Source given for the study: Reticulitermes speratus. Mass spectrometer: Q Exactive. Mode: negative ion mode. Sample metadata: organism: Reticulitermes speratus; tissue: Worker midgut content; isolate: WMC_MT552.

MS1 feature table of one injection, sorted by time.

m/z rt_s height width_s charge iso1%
715.575 2216 2.8e4 12 1 48
253.918 2216 1.6e4 47 - -
820.547 2218 4.0e4 16 1 47
280.940 2218 1.5e4 27 - -
275.906 2221 1.8e4 99 - -
224.965 2221 1.4e4 104 - -
296.998 2222 2.4e4 89 - -
547.153 2222 1.4e4 14 - -
562.814 2225 2.5e4 86 - -
555.797 2225 1.5e4 20 - -
260.932 2226 1.6e4 39 - -
264.874 2229 1.6e4 14 - -
324.943 2230 1.8e4 74 - -
317.880 2230 1.6e4 41 - -
490.286 2230 1.5e4 36 - -
469.780 2232 2.3e4 53 - -
271.921 2232 2.0e4 28 - -
252.996 2232 1.9e4 70 - -
400.836 2232 1.5e4 92 - -
315.050 2232 1.5e4 18 - -
496.157 2232 1.4e4 40 - -
265.851 2232 1.4e4 37 - -
935.481 2235 3.9e4 12 - -
964.489 2235 3.7e4 12 - -
980.463 2235 3.0e4 12 1 67
652.551 2235 2.9e4 14 - -
892.487 2235 2.8e4 11 - -
391.887 2235 2.0e4 19 - -
278.987 2235 1.9e4 39 - -
660.709 2235 1.8e4 96 - -
315.965 2235 1.5e4 12 - -
958.473 2237 3.7e4 12 - -
244.985 2237 2.1e4 43 - -
230.955 2237 1.9e4 16 - -
303.939 2237 1.5e4 23 - -
714.544 2239 3.6e4 26 1 41
260.916 2239 2.3e4 147 - -
307.937 2239 2.3e4 28 - -
333.894 2241 1.8e4 22 - -
854.532 2241 1.5e4 12 - -
858.622 2243 3.7e4 20 1 68
838.556 2243 2.5e4 8 - -
260.932 2243 1.6e4 37 - -
396.890 2245 1.6e4 96 - -
407.861 2247 1.7e4 125 - -
446.904 2249 1.7e4 23 - -
601.795 2249 1.6e4 10 - -
740.560 2249 1.5e4 8 - -
440.888 2251 3.4e4 338 - -
592.836 2251 1.8e4 88 - -
437.846 2251 1.6e4 21 - -
732.555 2251 1.5e4 12 - -
523.849 2253 1.6e4 90 - -
501.859 2253 1.5e4 96 - -
624.557 2255 2.3e4 25 1 46
368.889 2257 1.5e4 38 - -
480.851 2260 1.7e4 30 - -
612.557 2262 1.7e4 13 - -
447.923 2264 1.5e4 150 - -
599.528 2266 4.2e4 14 1 44
654.567 2266 3.7e4 15 - -
626.547 2266 3.7e4 12 - -
826.557 2266 2.4e4 17 1 54
842.531 2266 2.3e4 16 - -
438.918 2268 2.0e4 40 - -
434.872 2268 1.5e4 42 - -
346.873 2268 1.4e4 145 - -
530.866 2272 2.3e4 168 - -
226.966 2272 2.3e4 167 - -
838.557 2272 1.8e4 10 - -
487.972 2274 1.9e4 32 - -
286.865 2274 1.7e4 82 - -
695.547 2274 1.5e4 15 - -
402.835 2274 1.4e4 63 - -
458.859 2274 1.4e4 34 - -
563.128 2276 1.4e4 50 - -
442.882 2277 1.6e4 85 - -
357.854 2277 1.4e4 176 - -
264.883 2277 1.4e4 69 - -
546.840 2279 3.5e4 332 - -
539.824 2279 2.2e4 243 - -
861.390 2279 1.4e4 65 - -
437.846 2279 1.4e4 26 - -
300.902 2281 1.7e4 11 - -
468.896 2281 1.4e4 94 - -
248.909 2283 1.6e4 30 - -
254.976 2286 1.8e4 156 - -
646.775 2286 1.6e4 43 - -
403.849 2288 4.0e4 755 - -
264.874 2288 1.5e4 189 - -
304.939 2288 1.5e4 53 - -
557.833 2288 1.5e4 77 - -
262.911 2288 1.4e4 71 - -
626.527 2290 3.0e4 10 - -
412.864 2290 2.9e4 497 - -
294.885 2290 1.7e4 243 - -
393.893 2292 1.5e4 108 - -
307.856 2292 1.4e4 26 - -
880.509 2296 2.7e4 10 - -
858.518 2296 2.1e4 12 - -
896.484 2296 1.6e4 10 - -
439.888 2296 1.5e4 18 - -
864.535 2296 1.4e4 10 - -
490.813 2298 1.4e4 89 - -
391.852 2300 3.0e4 241 - -
614.828 2300 1.6e4 119 - -
467.446 2302 2.8e4 12 - -
508.874 2304 2.1e4 44 - -
798.563 2310 2.0e4 12 - -
445.832 2310 1.4e4 71 - -
475.812 2314 2.4e4 295 - -
336.931 2316 1.8e4 203 - -
668.583 2318 3.1e4 10 - -
316.948 2318 2.6e4 291 - -
784.586 2318 1.5e4 10 - -
437.846 2318 1.5e4 27 - -
682.531 2320 1.8e4 12 - -
700.518 2320 1.7e4 8 - -
555.798 2320 1.6e4 25 - -
585.820 2320 1.5e4 77 - -
342.947 2320 1.5e4 66 - -
354.957 2322 1.8e4 45 - -
496.825 2324 1.9e4 49 - -
742.575 2326 2.8e4 9 - -
780.592 2329 2.2e4 9 1 56
428.838 2329 1.8e4 194 - -
459.839 2331 2.7e4 374 - -
400.909 2331 2.3e4 282 - -
516.818 2331 2.2e4 374 - -
254.906 2331 2.2e4 631 - -
708.546 2333 3.0e4 10 - -
305.917 2333 1.4e4 160 - -
628.544 2335 1.9e4 14 - -
726.534 2335 1.8e4 10 - -
370.931 2335 1.8e4 154 - -
737.594 2335 1.4e4 22 - -
343.894 2335 1.4e4 47 - -
699.515 2335 1.4e4 10 - -
458.859 2341 1.5e4 89 - -
411.882 2349 1.6e4 46 - -
540.823 2351 2.7e4 271 - -
294.953 2351 1.6e4 113 - -
416.883 2353 3.6e4 401 - -
578.788 2355 1.8e4 51 - -
307.890 2355 1.4e4 54 - -
451.868 2359 1.5e4 133 - -
324.882 2360 1.5e4 154 - -
474.836 2365 1.7e4 21 - -
270.891 2365 1.6e4 131 - -
259.934 2367 2.0e4 253 - -
517.832 2369 3.2e4 259 - -
328.903 2369 2.5e4 21 - -
652.589 2369 1.4e4 14 - -
400.837 2370 2.6e4 131 - -
682.598 2370 1.5e4 7 - -
484.870 2376 2.6e4 332 - -
627.560 2376 2.1e4 11 - -
356.921 2376 1.8e4 72 - -
384.863 2377 2.3e4 165 - -
608.811 2377 1.8e4 65 - -
320.953 2377 1.7e4 81 - -
454.892 2377 1.7e4 23 - -
308.961 2377 1.5e4 87 - -
654.579 2379 1.8e4 11 - -
495.844 2379 1.4e4 261 - -
562.814 2381 3.2e4 347 - -
434.872 2381 1.4e4 55 - -
468.824 2384 2.0e4 90 - -
307.856 2384 1.4e4 15 - -
291.883 2385 1.4e4 76 - -
547.154 2387 1.5e4 44 - -
521.809 2391 1.7e4 50 - -
811.631 2397 1.9e4 17 - -
369.860 2397 1.9e4 33 - -
453.822 2403 1.6e4 21 - -
542.822 2403 1.4e4 31 - -
494.827 2405 3.9e4 464 - -
265.148 2407 1.8e4 29 - -
837.646 2407 1.7e4 23 1 69
258.983 2411 1.8e4 241 - -
480.851 2418 1.6e4 21 - -
754.658 2426 2.3e4 9 - -
232.914 2429 1.9e4 188 - -
630.802 2433 2.0e4 40 - -
584.806 2434 1.7e4 132 - -
585.820 2434 1.5e4 13 1 53
666.605 2434 1.5e4 13 - -
614.828 2436 1.4e4 19 - -
425.842 2438 2.1e4 85 - -
728.641 2438 1.8e4 10 - -
238.931 2438 1.4e4 126 - -
364.869 2439 4.1e4 650 - -
375.878 2444 1.9e4 106 - -
307.856 2449 3.8e4 8 - -
335.862 2449 2.1e4 12 - -
488.808 2449 1.7e4 13 1 46
310.858 2449 1.6e4 13 - -
375.844 2449 1.5e4 33 - -
273.893 2452 1.4e4 217 - -
467.841 2452 1.4e4 19 - -
